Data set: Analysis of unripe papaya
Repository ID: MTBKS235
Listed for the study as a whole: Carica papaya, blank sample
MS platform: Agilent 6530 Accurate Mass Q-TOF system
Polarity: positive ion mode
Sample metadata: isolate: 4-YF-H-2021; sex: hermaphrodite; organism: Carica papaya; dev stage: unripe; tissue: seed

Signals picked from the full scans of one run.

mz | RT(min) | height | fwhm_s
228.192 | 28.92 | 1.9e3 | 21
129.053 | 28.93 | 3.0e3 | 5
171.146 | 28.93 | 2.3e3 | 38
262.198 | 28.93 | 1.5e3 | 4
232.160 | 28.93 | 2.2e3 | 6
111.042 | 28.93 | 1.7e3 | 5
195.102 | 28.94 | 1.6e3 | 5
221.117 | 28.95 | 1.2e3 | 2
171.100 | 28.96 | 3.3e3 | 5
189.111 | 28.96 | 2.0e3 | 4
142.999 | 28.96 | 1.5e3 | 17
172.098 | 28.97 | 1.8e3 | 7
215.161 | 29.01 | 1.3e3 | 6
168.048 | 29.03 | 2.3e3 | 37
230.244 | 29.06 | 1.2e3 | 25
261.107 | 29.06 | 3.2e3 | 52
223.987 | 29.09 | 1.5e3 | 22
117.091 | 29.11 | 1.2e3 | 19
302.229 | 29.14 | 1.5e3 | 18
332.119 | 29.20 | 1.4e3 | 2
237.181 | 29.20 | 1.5e3 | 4
698.425 | 29.21 | 2.0e3 | 6
172.095 | 29.22 | 1.2e3 | 7
228.194 | 29.22 | 1.8e3 | 34
281.049 | 29.23 | 1.5e3 | 5
419.311 | 29.23 | 1.2e3 | 8
353.208 | 29.23 | 1.2e3 | 6
332.116 | 29.24 | 2.8e3 | 5
315.091 | 29.25 | 2.0e3 | 6
199.167 | 29.26 | 1.9e3 | 7
414.225 | 29.28 | 1.2e3 | 7
559.387 | 29.30 | 2.2e3 | 6
112.006 | 29.33 | 1.3e3 | 49
537.374 | 29.35 | 3.4e3 | 7
221.115 | 29.36 | 3.9e3 | 6
537.875 | 29.39 | 2.3e3 | 6
59.052 | 29.41 | 1.2e3 | 1
271.316 | 29.44 | 2.3e3 | 6
200.198 | 29.45 | 2.6e3 | 5
172.096 | 29.48 | 1.5e3 | 4
435.248 | 29.48 | 2.1e3 | 6
417.235 | 29.49 | 1.8e3 | 4
270.168 | 29.50 | 1.3e3 | 21
280.260 | 29.51 | 1.5e3 | 2
168.051 | 29.52 | 1.6e3 | 1
417.241 | 29.52 | 1.7e3 | 7
374.361 | 29.52 | 1.5e3 | 5
480.306 | 29.53 | 3.3e3 | 6
111.011 | 29.53 | 1.4e3 | 3
253.179 | 29.54 | 2.2e3 | 6
163.132 | 29.55 | 4.0e3 | 4
253.182 | 29.55 | 2.0e3 | 4
172.099 | 29.55 | 1.2e3 | 4
435.248 | 29.56 | 2.0e3 | 5
141.957 | 29.58 | 1.8e3 | 34
472.348 | 29.58 | 1.4e3 | 2
230.244 | 29.59 | 1.2e3 | 2
417.235 | 29.60 | 1.5e3 | 6
515.361 | 29.60 | 1.2e3 | 7
330.334 | 29.61 | 1.7e3 | 7
304.297 | 29.64 | 2.3e3 | 17
590.325 | 29.65 | 1.3e3 | 6
320.242 | 29.66 | 1.3e3 | 4
112.005 | 29.67 | 1.4e3 | 11
59.053 | 29.67 | 1.2e3 | 6
472.343 | 29.67 | 1.4e3 | 3
199.167 | 29.69 | 1.8e3 | 17
172.097 | 29.69 | 1.8e3 | 8
236.219 | 29.72 | 1.9e3 | 7
199.165 | 29.73 | 1.5e3 | 7
219.192 | 29.74 | 3.7e3 | 6
117.090 | 29.76 | 1.2e3 | 14
168.048 | 29.76 | 2.0e3 | 39
59.051 | 29.76 | 1.3e3 | 5
298.200 | 29.79 | 1.2e3 | 3
418.797 | 29.79 | 1.8e3 | 6
268.160 | 29.80 | 2.1e3 | 5
419.309 | 29.80 | 2.1e3 | 16
284.183 | 29.80 | 3.0e3 | 6
149.057 | 29.81 | 3.9e3 | 5
836.584 | 29.81 | 1.6e3 | 6
197.097 | 29.81 | 1.3e3 | 3
493.349 | 29.81 | 1.4e3 | 8
197.093 | 29.81 | 1.4e3 | 4
199.167 | 29.82 | 1.3e3 | 5
111.009 | 29.85 | 1.5e3 | 32
396.781 | 29.86 | 1.5e3 | 2
418.794 | 29.87 | 1.2e3 | 2
396.784 | 29.88 | 2.2e3 | 6
793.565 | 29.89 | 2.0e3 | 5
792.561 | 29.91 | 3.6e3 | 7
199.166 | 29.92 | 1.3e3 | 8
228.193 | 29.94 | 1.8e3 | 56
304.296 | 29.96 | 1.4e3 | 24
270.168 | 29.98 | 1.4e3 | 13
383.784 | 29.99 | 1.6e3 | 3
149.020 | 30.00 | 1.3e3 | 2
240.129 | 30.00 | 1.3e3 | 11
383.284 | 30.01 | 3.3e3 | 6
279.157 | 30.01 | 1.8e3 | 5
437.369 | 30.04 | 1.2e3 | 5
228.196 | 30.06 | 1.8e3 | 1
286.235 | 30.06 | 1.3e3 | 6
344.313 | 30.06 | 2.5e3 | 6
237.182 | 30.07 | 1.2e3 | 9
356.349 | 30.08 | 3.4e3 | 5
405.801 | 30.08 | 1.5e3 | 4
419.306 | 30.10 | 2.5e3 | 10
337.213 | 30.11 | 4.0e3 | 5
355.223 | 30.11 | 1.3e3 | 3
449.324 | 30.11 | 1.7e3 | 4
228.195 | 30.11 | 1.4e3 | 5
425.206 | 30.11 | 1.2e3 | 5
130.157 | 30.14 | 1.3e3 | 4
117.093 | 30.14 | 1.3e3 | 4
229.141 | 30.15 | 3.5e3 | 6
199.166 | 30.15 | 1.4e3 | 7
240.129 | 30.16 | 1.2e3 | 6
427.306 | 30.20 | 1.5e3 | 2
270.172 | 30.20 | 1.3e3 | 3
449.323 | 30.20 | 1.4e3 | 19
471.335 | 30.21 | 1.2e3 | 24
172.096 | 30.21 | 1.5e3 | 8
112.005 | 30.24 | 1.3e3 | 5
59.050 | 30.25 | 1.4e3 | 4
199.166 | 30.25 | 1.3e3 | 24
172.093 | 30.28 | 1.4e3 | 2
270.167 | 30.30 | 1.6e3 | 4
534.357 | 30.31 | 2.6e3 | 5
539.314 | 30.33 | 1.7e3 | 6
267.168 | 30.35 | 2.2e3 | 6
704.513 | 30.35 | 1.2e3 | 2
207.166 | 30.35 | 1.6e3 | 1
172.097 | 30.40 | 1.2e3 | 7
127.022 | 30.41 | 2.0e3 | 38
427.313 | 30.41 | 1.4e3 | 3
59.052 | 30.42 | 1.3e3 | 7
240.131 | 30.46 | 1.3e3 | 2
427.315 | 30.50 | 1.2e3 | 2
270.168 | 30.53 | 1.4e3 | 15
704.508 | 30.53 | 1.3e3 | 11
205.141 | 30.53 | 1.2e3 | 4
405.294 | 30.54 | 1.5e3 | 21
393.237 | 30.57 | 1.3e3 | 4
130.049 | 30.59 | 1.5e3 | 3
117.089 | 30.61 | 1.4e3 | 5
316.282 | 30.62 | 1.8e3 | 4
449.325 | 30.62 | 1.2e3 | 11
304.293 | 30.65 | 1.3e3 | 2
228.193 | 30.69 | 1.9e3 | 13
261.107 | 30.69 | 3.6e3 | 86
270.166 | 30.70 | 1.3e3 | 2
304.295 | 30.71 | 1.2e3 | 8
441.348 | 30.71 | 2.7e3 | 3
172.096 | 30.71 | 1.6e3 | 6
463.335 | 30.72 | 1.2e3 | 6
427.310 | 30.74 | 1.4e3 | 13
199.164 | 30.74 | 1.2e3 | 1
240.129 | 30.74 | 1.2e3 | 9
112.005 | 30.75 | 1.2e3 | 7
441.352 | 30.76 | 3.5e3 | 6
125.985 | 30.76 | 1.4e3 | 7
219.176 | 30.76 | 1.2e3 | 6
337.215 | 30.76 | 1.2e3 | 2
172.095 | 30.77 | 1.4e3 | 5
528.406 | 30.78 | 1.4e3 | 13
130.157 | 30.79 | 1.3e3 | 2
207.169 | 30.79 | 1.5e3 | 9
337.213 | 30.79 | 1.4e3 | 2
226.213 | 30.81 | 1.3e3 | 4
59.057 | 30.81 | 1.3e3 | 5
270.166 | 30.83 | 1.3e3 | 1
358.117 | 30.85 | 1.9e3 | 5
279.228 | 30.85 | 1.5e3 | 6
379.303 | 30.85 | 1.3e3 | 6
397.330 | 30.86 | 2.7e3 | 8
427.307 | 30.86 | 1.5e3 | 3
463.338 | 30.87 | 1.4e3 | 3
172.097 | 30.91 | 1.2e3 | 8
335.276 | 30.93 | 3.2e3 | 7
228.193 | 30.94 | 1.8e3 | 10
405.296 | 30.94 | 1.4e3 | 27
353.303 | 30.95 | 1.8e3 | 6
291.249 | 30.97 | 3.9e3 | 7
309.276 | 30.97 | 1.4e3 | 3
172.097 | 30.97 | 1.4e3 | 2
353.300 | 30.99 | 1.2e3 | 4
372.343 | 31.00 | 3.4e3 | 6
484.380 | 31.01 | 1.2e3 | 6
107.069 | 31.01 | 1.6e3 | 16
261.204 | 31.02 | 1.5e3 | 4
264.250 | 31.02 | 2.3e3 | 6
396.329 | 31.02 | 2.2e3 | 5
391.280 | 31.02 | 1.2e3 | 15
441.329 | 31.03 | 1.3e3 | 5
172.094 | 31.03 | 1.4e3 | 3
484.378 | 31.06 | 1.4e3 | 14
228.193 | 31.11 | 2.2e3 | 9
270.169 | 31.12 | 1.4e3 | 11
396.326 | 31.13 | 1.5e3 | 6
